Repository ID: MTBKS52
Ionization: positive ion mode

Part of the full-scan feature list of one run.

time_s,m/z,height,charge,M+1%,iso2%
980,223.984,1.4e1,-,-,-
980,657.627,1.3e1,-,-,-
980,401.932,1.1e1,-,-,-
981,579.562,4.7e1,-,-,-
981,524.513,4.3e1,-,-,-
981,621.620,3.5e1,-,-,-
981,666.695,3.4e1,-,-,-
981,628.590,3.2e1,-,-,-
981,496.482,2.8e1,-,-,-
981,702.705,2.6e1,-,-,-
981,730.722,2.4e1,-,-,-
981,561.513,2.2e1,-,-,-
981,644.612,4.9e1,-,-,-
981,508.479,2.9e1,-,-,-
981,546.497,2.6e1,-,-,-
981,679.678,2.1e1,-,-,-
981,391.290,1.7e1,-,-,-
981,500.525,1.4e1,-,-,-
982,215.125,3.2e1,-,-,-
982,522.503,3.2e1,-,-,-
982,510.506,3.1e1,-,-,-
982,633.624,2.9e1,-,-,-
982,690.682,2.6e1,-,-,-
982,575.537,2.4e1,-,-,-
982,531.478,1.5e1,-,-,-
982,821.553,1.4e1,-,-,-
982,602.562,4.2e1,-,-,-
982,619.608,3.7e1,-,-,-
982,625.654,3.0e1,-,-,-
982,558.495,2.6e1,-,-,-
982,615.567,2.5e1,-,-,-
982,102.092,1.3e1,-,-,-
982,105.955,1.1e1,-,-,-
983,716.700,2.5e1,-,-,-
983,586.534,2.4e1,-,-,-
983,698.650,1.8e1,-,-,-
983,626.198,1.6e1,-,-,-
983,149.026,1.2e1,-,-,-
983,284.289,1.0e1,-,-,-
983,630.598,5.0e1,-,-,-
983,676.669,4.2e1,-,-,-
983,427.297,3.3e1,-,-,-
983,139.989,3.2e1,-,-,-
983,675.658,2.6e1,-,-,-
983,612.654,1.7e1,-,-,-
983,173.076,1.3e1,-,-,-
983,406.335,1.1e1,-,-,-
984,602.566,4.6e1,-,-,-
984,548.520,3.8e1,-,-,-
984,664.677,3.8e1,-,-,-
984,688.666,3.2e1,-,-,-
984,625.200,2.4e1,-,-,-
984,654.603,1.9e1,-,-,-
984,732.752,1.8e1,-,-,-
984,596.613,4.9e1,-,-,-
984,624.205,4.8e1,-,-,-
984,615.153,2.8e1,-,-,-
984,656.618,2.5e1,-,-,-
985,512.518,3.5e1,-,-,-
985,577.545,3.5e1,-,-,-
985,560.519,3.0e1,-,-,-
985,601.543,2.6e1,-,-,-
985,639.234,2.3e1,-,-,-
985,217.104,1.9e1,-,-,-
985,393.300,1.8e1,-,-,-
985,113.018,9.1e0,-,-,-
985,616.585,4.5e1,-,-,-
985,591.557,3.0e1,-,-,-
985,129.989,2.9e1,-,-,-
985,215.129,2.8e1,-,-,-
985,661.642,2.6e1,-,-,-
985,383.276,2.4e1,-,-,-
985,689.660,2.1e1,-,-,-
985,523.502,2.0e1,-,-,-
986,610.619,4.4e1,-,-,-
986,658.626,3.9e1,-,-,-
986,567.569,3.7e1,-,-,-
986,633.619,2.7e1,-,-,-
986,721.571,1.2e1,-,-,-
986,257.136,1.2e1,-,-,-
986,497.491,9.1e0,-,-,-
986,589.547,3.1e1,-,-,-
986,686.666,2.5e1,-,-,-
986,103.958,2.5e1,-,-,-
986,494.463,2.4e1,-,-,-
986,681.730,1.0e1,-,-,-
987,660.646,4.4e1,-,-,-
987,146.980,3.9e1,-,-,-
987,413.275,3.7e1,-,-,-
987,140.997,2.3e1,-,-,-
987,397.302,1.6e1,-,-,-
987,259.151,1.4e1,-,-,-
987,185.115,1.0e1,-,-,-
987,440.949,1.0e1,-,-,-
987,124.086,9.1e0,-,-,-
987,146.983,3.5e1,-,-,-
987,673.646,2.1e1,-,-,-
987,485.349,1.8e1,-,-,-
987,714.693,1.8e1,-,-,-
987,708.732,1.6e1,-,-,-
988,646.625,5.1e1,-,-,-
988,229.143,3.4e1,-,-,-
988,684.637,2.2e1,-,-,-
988,643.600,2.2e1,-,-,-
988,616.132,2.0e1,-,-,-
988,542.567,1.9e1,-,-,-
988,430.913,1.5e1,-,-,-
988,486.501,1.2e1,-,-,-
988,522.504,3.3e1,-,-,-
988,570.602,2.8e1,-,-,-
988,675.668,2.8e1,-,-,-
988,599.525,2.4e1,-,-,-
988,667.683,2.3e1,-,-,-
988,482.458,1.7e1,-,-,-
988,742.705,1.2e1,-,-,-
988,391.298,1.1e1,-,-,-
988,495.474,1.1e1,-,-,-
988,710.610,9.1e0,-,-,-
989,609.606,3.8e1,-,-,-
989,692.692,3.0e1,-,-,-
989,670.620,2.2e1,-,-,-
989,469.924,1.4e1,-,-,-
989,610.630,5.0e1,-,-,-
989,638.658,4.3e1,-,-,-
989,647.631,2.8e1,-,-,-
989,730.721,1.7e1,-,-,-
989,721.730,1.1e1,-,-,-
990,563.545,2.7e1,-,-,-
990,301.148,1.7e1,-,-,-
990,484.487,1.5e1,-,-,-
990,170.100,1.5e1,-,-,-
990,441.310,3.7e1,-,-,-
990,706.738,2.5e1,-,-,-
990,703.550,1.5e1,-,-,-
990,259.148,1.3e1,-,-,-
991,662.666,4.5e1,-,-,-
991,583.601,2.9e1,-,-,-
991,651.677,2.4e1,-,-,-
991,704.700,2.4e1,-,-,-
991,728.683,1.5e1,-,-,-
991,466.435,1.2e1,-,-,-
991,562.531,4.8e1,-,-,-
991,605.571,4.1e1,-,-,-
991,678.691,4.0e1,-,-,-
991,591.566,3.5e1,-,-,-
991,619.593,3.1e1,-,-,-
991,645.612,2.1e1,-,-,-
991,532.485,1.9e1,-,-,-
991,186.150,1.4e1,-,-,-
991,821.567,1.3e1,-,-,-
991,482.484,1.1e1,-,-,-
991,185.116,1.1e1,-,-,-
991,495.456,1.0e1,-,-,-
992,646.631,4.5e1,-,-,-
992,143.963,1.9e1,-,-,-
992,406.335,1.2e1,-,-,-
992,129.987,3.8e1,-,-,-
992,674.659,3.6e1,-,-,-
992,560.508,2.8e1,-,-,-
992,338.339,2.2e1,-,-,-
992,184.985,2.1e1,-,-,-
992,531.374,1.7e1,-,-,-
992,537.917,1.2e1,-,-,-
992,452.413,9.1e0,-,-,-
993,526.538,3.5e1,-,-,-
993,215.126,3.1e1,-,-,-
993,569.581,3.0e1,-,-,-
993,611.628,2.4e1,-,-,-
993,561.520,2.1e1,-,-,-
993,657.603,1.6e1,-,-,-
993,726.683,1.3e1,-,-,-
993,524.518,4.3e1,-,-,-
993,229.145,3.3e1,-,-,-
993,688.680,3.2e1,1,62,-
993,522.497,2.8e1,-,-,-
993,563.533,2.8e1,-,-,-
993,182.189,2.7e1,-,-,-
993,510.499,2.5e1,-,-,-
993,573.530,2.0e1,-,-,-
993,617.442,1.9e1,-,-,-
993,487.374,1.3e1,-,-,-
993,147.937,1.1e1,-,-,-
994,630.586,4.4e1,-,-,-
994,700.669,2.8e1,-,-,-
994,702.695,2.4e1,-,-,-
994,362.931,1.8e1,-,-,-
994,102.090,1.6e1,-,-,-
994,497.493,1.2e1,-,-,-
994,158.968,4.2e1,-,-,-
994,595.604,3.6e1,-,-,-
994,688.657,3.3e1,-,-,-
994,575.540,2.9e1,-,-,-
994,537.531,2.7e1,-,-,-
994,520.480,1.8e1,-,-,-
994,531.386,1.3e1,-,-,-
994,147.933,1.1e1,-,-,-
994,112.087,1.1e1,-,-,-
995,529.389,2.8e1,-,-,-
995,617.575,2.7e1,-,-,-
995,615.561,2.3e1,-,-,-
995,597.619,2.2e1,-,-,-
995,718.718,2.1e1,-,-,-
995,217.102,1.5e1,-,-,-
995,508.939,1.1e1,-,-,-
995,660.636,4.8e1,-,-,-
995,575.527,3.5e1,-,-,-
995,565.547,3.4e1,-,-,-
995,626.556,2.0e1,-,-,-
995,542.561,2.0e1,-,-,-
995,746.765,1.4e1,-,-,-
996,662.652,5.0e1,-,-,-
996,554.567,4.9e1,-,-,-
996,616.587,4.3e1,-,-,-
996,588.552,3.7e1,-,-,-
996,609.613,3.0e1,-,-,-
996,535.495,2.3e1,-,-,-
996,700.654,2.1e1,-,-,-
996,338.345,1.9e1,-,-,-
996,603.559,1.8e1,-,-,-
996,584.516,1.5e1,-,-,-
996,927.223,1.1e1,-,-,-
996,652.663,3.4e1,-,-,-
996,635.630,3.0e1,-,-,-
996,672.646,2.9e1,-,-,-
996,584.611,2.6e1,-,-,-
996,539.543,2.4e1,-,-,-
996,712.685,1.8e1,-,-,-
996,671.632,1.7e1,-,-,-
996,728.712,1.7e1,-,-,-
996,530.846,1.2e1,-,-,-
997,619.588,3.0e1,-,-,-
997,613.528,2.0e1,-,-,-
997,541.554,1.7e1,-,-,-
997,685.644,1.2e1,-,-,-
997,646.621,4.9e1,-,-,-
997,692.696,2.7e1,-,-,-
997,523.504,2.0e1,-,-,-
997,532.473,1.9e1,-,-,-
997,500.511,1.0e1,-,-,-
998,273.170,3.6e1,-,-,-
998,548.517,3.1e1,-,-,-
998,526.525,3.0e1,-,-,-
998,600.541,2.3e1,-,-,-
998,525.523,2.2e1,-,-,-
998,587.533,1.8e1,-,-,-
998,730.734,1.6e1,-,-,-
998,639.556,1.4e1,-,-,-
998,729.721,1.3e1,-,-,-
998,567.559,3.6e1,-,-,-
998,430.912,3.4e1,-,-,-
998,691.687,1.9e1,-,-,-
998,703.711,1.3e1,-,-,-
998,365.887,1.2e1,-,-,-
999,436.347,3.6e1,-,-,-
999,167.034,3.1e1,-,-,-
999,704.705,2.6e1,-,-,-
999,696.639,1.1e1,-,-,-
1000,705.723,2.1e1,-,-,-
1000,571.491,1.6e1,-,-,-
1000,537.907,1.3e1,-,-,-
1000,632.616,4.9e1,-,-,-
1000,602.563,3.6e1,-,-,-
1000,563.535,2.8e1,-,-,-
1000,569.590,2.6e1,-,-,-
1000,718.711,2.1e1,-,-,-
1000,527.537,1.5e1,-,-,-
1001,783.586,4.6e1,-,-,-
1001,664.670,4.4e1,-,-,-
1001,536.519,4.1e1,-,-,-
1001,551.539,2.9e1,-,-,-
1001,642.593,2.4e1,-,-,-
1001,457.311,1.7e1,-,-,-
1001,482.468,1.5e1,-,-,-
1001,630.601,4.7e1,-,-,-
1001,576.541,4.7e1,-,-,-
1001,660.648,4.4e1,-,-,-
1001,605.572,3.9e1,-,-,-
1001,524.518,3.8e1,-,-,-
1001,129.988,3.7e1,-,-,-
1001,688.667,2.9e1,-,-,-
1001,623.630,2.7e1,-,-,-
1001,487.370,2.1e1,-,-,-
1001,598.627,1.7e1,-,-,-
1001,599.529,1.6e1,-,-,-
1001,102.072,1.2e1,-,-,-
1001,124.088,1.1e1,-,-,-
1001,673.870,9.1e0,-,-,-
1002,273.165,3.8e1,-,-,-
1002,637.643,2.8e1,-,-,-
1002,645.603,2.4e1,-,-,-
1002,556.590,2.4e1,-,-,-
1002,560.525,2.4e1,-,-,-
1002,677.674,2.1e1,-,-,-
1002,639.677,2.0e1,-,-,-
1002,572.522,1.6e1,-,-,-
1002,197.972,1.1e1,-,-,-
1002,579.564,4.7e1,-,-,-
1002,548.526,4.5e1,-,-,-
1002,646.628,3.6e1,-,-,-
1002,577.547,2.9e1,-,-,-
1002,515.346,2.0e1,-,-,-
1002,619.453,1.7e1,-,-,-
1002,641.584,1.5e1,-,-,-
1003,597.614,3.2e1,-,-,-
1003,556.568,3.0e1,-,-,-
1003,647.621,2.2e1,-,-,-
1003,716.700,2.1e1,-,-,-
1003,362.927,1.8e1,-,-,-
1003,401.944,1.5e1,-,-,-
1003,607.597,3.8e1,-,-,-
1003,522.501,3.0e1,-,-,-
1003,649.638,2.3e1,-,-,-
1003,714.679,1.9e1,-,-,-
1003,513.523,1.7e1,-,-,-
1003,170.099,1.4e1,-,-,-
1003,605.915,9.1e0,-,-,-
1004,591.555,3.0e1,-,-,-
1004,399.312,2.1e1,-,-,-
1004,719.713,1.3e1,-,-,-
1004,676.676,4.1e1,-,-,-
1004,229.141,3.7e1,-,-,-
1004,441.313,3.6e1,-,-,-
1004,581.593,3.5e1,-,-,-
1004,515.361,1.9e1,-,-,-
1004,559.382,1.6e1,-,-,-
1004,716.716,1.5e1,-,-,-
1004,547.492,1.5e1,-,-,-
1004,530.452,1.2e1,-,-,-
1005,273.169,4.6e1,-,-,-
1005,551.537,3.3e1,-,-,-
1005,508.488,2.2e1,-,-,-
1005,629.593,1.9e1,-,-,-
1005,103.956,1.7e1,-,-,-
1005,482.473,1.6e1,-,-,-
1005,383.266,1.4e1,-,-,-
1005,671.591,1.1e1,-,-,-
1005,618.600,5.2e1,-,-,-
1005,552.548,5.2e1,-,-,-
1005,616.581,4.1e1,-,-,-
1005,574.535,3.5e1,-,-,-
1005,560.511,3.1e1,-,-,-
1005,534.509,3.0e1,-,-,-
1005,569.577,2.9e1,-,-,-
1005,691.689,2.1e1,-,-,-
1005,742.719,2.0e1,-,-,-
1005,541.562,1.7e1,-,-,-
1005,479.325,1.3e1,-,-,-
1006,663.670,2.5e1,-,-,-
1006,546.494,2.4e1,-,-,-
1006,556.582,2.1e1,-,-,-
1006,569.455,1.4e1,-,-,-
1006,279.163,1.2e1,-,-,-
1006,478.434,1.1e1,-,-,-
1006,683.639,1.0e1,-,-,-
1006,427.286,4.1e1,-,-,-
1006,520.489,2.6e1,-,-,-
1006,304.971,2.5e1,-,-,-
1006,654.604,2.3e1,-,-,-
1006,521.486,1.8e1,-,-,-
1006,714.699,1.7e1,1,59,-
1007,660.639,4.4e1,-,-,-
1007,593.579,3.9e1,-,-,-
1007,664.683,3.9e1,-,-,-
1007,102.128,3.4e1,-,-,-
1007,362.921,2.5e1,-,-,-
1007,718.721,2.1e1,-,-,-
1007,525.520,1.7e1,-,-,-
1007,619.460,1.6e1,-,-,-
1007,257.134,1.4e1,-,-,-
1007,508.480,2.9e1,-,-,-
1007,635.626,2.9e1,-,-,-
1007,182.190,2.6e1,-,-,-
1007,383.285,1.7e1,-,-,-
1007,587.535,1.7e1,-,-,-
1007,518.483,1.6e1,-,-,-
1007,605.893,1.4e1,-,-,-
1007,540.146,1.3e1,-,-,-
1007,243.119,1.0e1,-,-,-
1008,590.568,5.0e1,-,-,-
1008,644.609,4.9e1,-,-,-
1008,543.123,4.2e1,-,-,-
1008,146.981,3.0e1,-,-,-
1008,182.195,2.7e1,-,-,-
1008,569.587,2.5e1,-,-,-
1008,544.119,1.9e1,-,-,-
1008,598.621,1.9e1,-,-,-
1008,584.613,1.8e1,-,-,-
1008,650.653,5.2e1,-,-,-
1008,658.628,4.3e1,-,-,-
1008,510.500,3.3e1,-,-,-
1008,512.511,3.0e1,-,-,-
1008,661.645,2.6e1,-,-,-
1008,506.463,2.3e1,-,-,-
1008,624.536,2.1e1,-,-,-
1008,641.592,2.0e1,-,-,-
1008,173.080,1.8e1,-,-,-
1008,514.539,1.7e1,-,-,-
1008,564.202,1.1e1,-,-,-
1009,624.642,5.0e1,-,-,-
1009,522.503,4.2e1,-,-,-
